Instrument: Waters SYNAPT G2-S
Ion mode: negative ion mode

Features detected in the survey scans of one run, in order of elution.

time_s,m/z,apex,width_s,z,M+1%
747,409.145,2.6e2,7,-,-
749,425.258,9.9e2,12,-,-
750,266.152,4.1e2,11,-,-
750,183.012,3.8e2,23,-,-
750,120.056,3.0e2,25,-,-
752,131.036,5.6e2,5,-,-
752,351.220,4.6e2,12,-,-
753,426.258,3.3e2,7,-,-
753,337.035,2.3e2,15,-,-
753,439.963,2.3e2,11,-,-
754,425.365,9.5e2,5,-,-
755,280.976,3.5e2,18,-,-
756,321.211,2.0e3,14,-,-
756,166.000,2.3e2,11,-,-
757,423.986,2.7e2,39,-,-
757,394.174,2.5e2,21,-,-
758,151.012,4.0e2,49,-,-
758,770.517,3.2e2,21,-,-
759,335.226,2.6e2,21,-,-
760,316.946,2.3e2,13,-,-
761,166.001,3.1e2,10,-,-
762,349.205,5.7e2,11,1,28
764,218.987,2.6e2,8,-,-
764,209.079,2.3e2,24,-,-
765,469.284,4.1e2,14,-,-
765,337.040,3.3e2,9,-,-
765,397.226,2.6e2,34,-,-
766,362.237,3.8e2,16,-,-
766,147.067,3.7e2,22,-,-
766,356.164,2.4e2,17,-,-
767,178.051,3.1e2,14,-,-
768,339.200,8.6e2,22,-,-
768,200.993,3.8e2,7,-,-
769,311.170,5.6e2,19,-,-
769,205.013,3.3e2,40,-,-
769,547.016,2.6e2,29,-,-
770,834.567,3.8e2,10,-,-
770,809.555,3.4e2,15,-,-
770,395.248,2.6e2,12,-,-
770,388.253,2.3e2,9,-,-
770,320.938,2.2e2,24,-,-
772,165.979,3.8e2,16,-,-
773,808.547,4.5e2,14,-,-
773,200.986,3.7e2,10,-,-
776,860.580,4.3e2,14,-,-
776,199.007,2.6e2,15,-,-
776,327.127,2.5e2,47,-,-
776,513.312,2.5e2,11,-,-
777,145.051,3.4e2,6,-,-
777,353.196,2.5e2,10,-,-
781,187.098,3.1e2,11,-,-
782,439.377,4.3e2,3,-,-
782,808.555,2.5e2,19,-,-
783,189.039,6.5e2,27,-,-
783,834.570,3.8e2,13,-,-
783,423.988,3.0e2,8,-,-
784,860.589,3.0e2,12,-,-
787,391.228,2.5e2,13,-,-
788,481.427,3.6e2,9,1,47
789,365.237,4.1e2,17,-,-
790,340.203,9.0e2,20,-,-
790,124.944,2.8e2,17,-,-
791,407.188,4.2e2,11,-,-
793,320.040,3.3e2,7,-,-
793,120.056,3.1e2,15,-,-
793,192.980,2.3e2,18,-,-
795,266.149,5.2e2,6,-,-
795,279.164,2.5e2,22,-,-
796,339.200,4.1e3,20,-,-
796,309.174,6.5e2,46,-,-
796,200.983,4.0e2,4,-,-
796,158.047,2.6e2,10,-,-
796,341.005,2.4e2,10,-,-
796,294.182,2.4e2,14,-,-
797,135.970,5.0e2,5,-,-
797,168.002,3.6e2,9,-,-
797,297.153,3.5e2,7,-,-
799,160.018,4.7e3,3,2,21
799,166.000,4.4e3,3,2,18
799,454.952,4.0e3,4,-,-
799,199.006,3.6e3,3,-,-
799,333.007,3.2e3,3,-,-
799,349.002,3.1e3,4,1,20
799,268.037,3.0e3,4,-,-
799,335.022,3.0e3,3,-,-
799,218.996,2.9e3,3,-,-
799,215.001,2.7e3,3,-,-
799,470.945,2.6e3,3,-,-
799,269.044,2.5e3,5,-,-
799,336.029,2.5e3,4,-,-
799,258.992,2.3e3,5,-,-
799,206.986,2.2e3,3,-,-
799,204.981,2.1e3,3,-,-
799,167.007,2.0e3,3,-,-
799,252.042,2.0e3,3,-,-
799,231.014,2.0e3,3,-,-
799,525.036,1.9e3,4,1,21
799,377.070,1.8e3,3,-,-
799,367.011,1.8e3,3,-,-
799,436.962,1.7e3,7,-,-
799,228.008,1.6e3,4,-,-
799,121.029,1.6e3,3,-,-
799,176.012,1.5e3,3,-,-
799,116.928,1.4e3,11,-,-
799,253.049,1.3e3,3,-,-
799,306.919,1.2e3,4,-,-
799,222.981,1.2e3,3,-,-
799,351.018,1.1e3,3,-,-
799,183.003,1.0e3,3,-,-
799,452.992,1.0e3,3,-,-
799,466.914,1.0e3,7,-,-
799,343.026,1.0e3,3,-,-
799,280.973,9.3e2,6,-,-
799,434.946,8.6e2,5,-,-
799,468.951,7.9e2,4,-,-
799,201.993,7.0e2,3,-,-
799,336.910,6.5e2,4,-,-
799,375.014,5.7e2,3,-,-
799,541.031,5.7e2,5,-,-
799,168.988,5.4e2,6,-,-
799,168.015,5.0e2,4,-,-
799,228.980,4.8e2,6,-,-
799,255.066,4.6e2,4,-,-
799,248.973,4.4e2,3,-,-
799,296.947,3.0e2,6,-,-
799,266.151,2.9e2,16,-,-
799,486.939,2.4e2,6,-,-
800,322.893,6.4e2,6,-,-
800,204.030,4.1e2,8,-,-
800,562.990,2.9e2,4,-,-
800,321.943,2.9e2,4,-,-
801,180.973,1.9e3,4,-,-
801,571.289,1.1e3,6,1,21
801,599.318,5.5e2,5,-,-
801,171.957,4.1e2,6,-,-
801,595.291,3.5e2,4,-,-
803,130.966,4.3e3,10,-,-
803,322.886,2.2e3,4,-,-
803,955.450,7.8e2,14,-,-
803,319.890,4.6e2,5,-,-
804,146.960,1.5e3,9,-,-
804,102.971,4.4e2,6,-,-
805,500.226,8.0e2,9,2,50
805,212.982,5.2e2,8,-,-
806,955.461,8.2e2,5,1,45
806,164.927,5.9e2,11,-,-
807,525.035,1.1e3,11,-,-
807,294.885,4.0e2,10,-,-
807,445.078,2.7e2,17,-,-
808,121.029,2.7e2,10,-,-
809,116.928,7.9e2,9,-,-
811,180.913,4.7e2,12,-,-
811,320.036,3.5e2,6,-,-
811,956.469,2.8e2,15,-,-
811,541.027,2.6e2,4,-,-
812,199.996,4.3e3,8,2,23
812,321.044,1.6e3,8,1,16
812,422.982,9.1e2,7,-,-
812,401.002,6.1e2,6,-,-
812,258.991,5.6e2,12,-,-
812,200.987,4.3e2,5,-,-
812,205.979,4.1e2,5,-,-
812,337.039,3.7e2,6,-,-
813,207.994,4.6e2,8,-,-
813,213.976,3.9e2,10,-,-
813,160.017,3.6e2,7,-,-
813,206.973,2.5e2,22,-,-
814,162.839,7.2e2,5,-,-
814,200.996,5.1e2,12,-,-
814,160.841,4.9e2,6,-,-
814,210.894,3.7e2,4,-,-
814,208.898,3.1e2,7,-,-
814,184.877,2.9e2,8,-,-
815,180.923,7.7e2,8,-,-
816,411.978,7.3e2,13,1,26
816,310.859,4.3e2,8,-,-
816,180.899,3.2e2,18,-,-
817,278.854,5.4e2,13,-,-
817,230.979,3.8e2,7,-,-
817,321.887,2.7e2,11,-,-
818,182.921,5.2e2,11,-,-
818,171.959,2.5e2,6,-,-
818,334.863,2.4e2,14,-,-
819,276.897,5.2e2,17,-,-
819,408.822,3.4e2,13,-,-
819,324.863,2.8e2,18,-,-
819,188.933,2.6e2,19,-,-
820,340.836,1.3e3,15,-,-
820,228.979,9.7e2,22,-,-
820,262.859,6.5e2,14,-,-
820,466.819,5.2e2,10,-,-
820,424.782,2.4e2,12,-,-
821,190.928,2.6e3,15,1,9
821,320.887,1.9e3,15,1,15
821,150.915,8.8e2,22,-,-
821,294.831,4.3e2,14,-,-
821,148.899,3.4e2,5,-,-
821,218.867,3.3e2,14,-,-
821,482.787,2.8e2,13,-,-
823,336.859,2.0e3,12,-,-
823,166.910,6.7e2,12,-,-
823,338.859,5.1e2,10,-,-
823,554.720,3.7e2,13,-,-
823,476.773,3.1e2,8,-,-
823,408.790,2.8e2,15,-,-
824,146.938,1.9e3,18,-,-
824,228.955,5.7e2,10,-,-
824,296.847,3.1e2,15,-,-
824,335.863,3.0e2,14,-,-
824,199.999,2.9e2,5,-,-
824,486.766,2.3e2,13,-,-
824,352.857,2.2e2,8,-,-
825,102.948,1.3e3,18,-,-
825,240.911,5.1e2,20,-,-
825,184.965,3.1e2,18,-,-
826,194.905,1.2e3,19,-,-
826,308.862,5.3e2,7,-,-
826,184.966,2.5e2,10,-,-
827,217.860,4.1e2,17,-,-
827,180.973,2.8e2,21,-,-
827,453.789,2.5e2,17,-,-
828,307.856,9.6e2,11,-,-
828,342.816,7.7e2,17,-,-
828,263.866,4.9e2,19,-,-
828,228.957,4.6e2,6,-,-
828,631.186,3.0e2,9,-,-
828,154.892,2.9e2,5,-,-
829,298.825,3.8e2,12,-,-
829,173.871,2.3e2,12,-,-
830,235.926,4.4e2,25,-,-
830,130.041,2.6e2,13,-,-
830,352.852,2.4e2,13,-,-
831,152.895,1.8e3,37,-,-
832,196.885,1.3e3,37,1,11
832,101.941,4.7e2,9,-,-
832,326.843,3.8e2,15,-,-
832,241.884,3.3e2,8,-,-
832,207.931,2.2e2,18,-,-
833,282.852,2.8e2,18,-,-
833,195.913,2.5e2,19,-,-
835,151.923,2.5e2,20,-,-
835,246.868,2.3e2,7,-,-
836,145.930,9.8e2,26,-,-
836,264.872,3.8e2,19,-,-
836,343.915,3.0e2,8,-,-
836,153.902,2.5e2,9,-,-
836,234.912,2.5e2,18,-,-
839,239.903,4.6e2,22,-,-
840,186.929,4.5e2,13,-,-
841,291.865,2.5e2,13,-,-
843,272.828,3.7e2,28,-,-
844,197.892,4.3e2,38,-,-
847,168.890,1.1e3,55,-,-
847,241.882,8.1e2,45,-,-
847,332.799,3.4e2,23,-,-
847,250.847,2.4e2,5,-,-
847,390.783,2.2e2,14,-,-
848,400.784,2.8e2,12,-,-
849,286.803,2.6e2,23,-,-
849,133.931,2.5e2,23,-,-
850,152.917,4.2e2,20,-,-
850,377.799,2.5e2,6,-,-
851,348.814,3.1e2,26,-,-
851,322.843,2.9e2,18,-,-
855,271.837,2.7e2,29,-,-
855,256.853,2.4e2,18,-,-
856,260.874,4.3e2,28,-,-
856,226.918,3.2e2,6,-,-
858,346.814,9.8e2,31,-,-
858,218.885,2.6e2,9,-,-
859,151.887,2.5e2,23,-,-
860,248.846,1.4e3,35,-,-
860,250.844,3.6e2,19,-,-
860,316.824,2.5e2,5,-,-
861,368.795,6.7e2,44,-,-
861,167.882,3.3e2,18,-,-
861,250.848,3.2e2,13,-,-
862,390.778,2.7e2,25,-,-
862,487.737,2.6e2,23,-,-
863,170.891,2.4e2,14,-,-
863,196.921,2.3e2,13,-,-
864,345.806,6.2e2,40,-,-
864,348.809,3.3e2,11,-,-
864,352.830,2.8e2,19,-,-
864,472.777,2.8e2,14,-,-
867,368.800,4.8e2,15,-,-
867,374.806,2.9e2,17,-,-
871,384.761,3.0e2,5,-,-
872,249.835,3.7e2,31,-,-
873,370.795,2.7e2,7,-,-
873,245.844,2.5e2,31,-,-
875,250.844,2.8e2,11,-,-
880,226.918,2.6e2,11,-,-
881,472.774,3.2e2,13,-,-
881,250.847,2.5e2,6,-,-
882,369.780,2.4e2,11,-,-
883,218.905,5.4e2,13,-,-
884,249.833,3.1e2,15,-,-
889,151.887,2.3e2,7,-,-
893,276.847,2.3e2,7,-,-
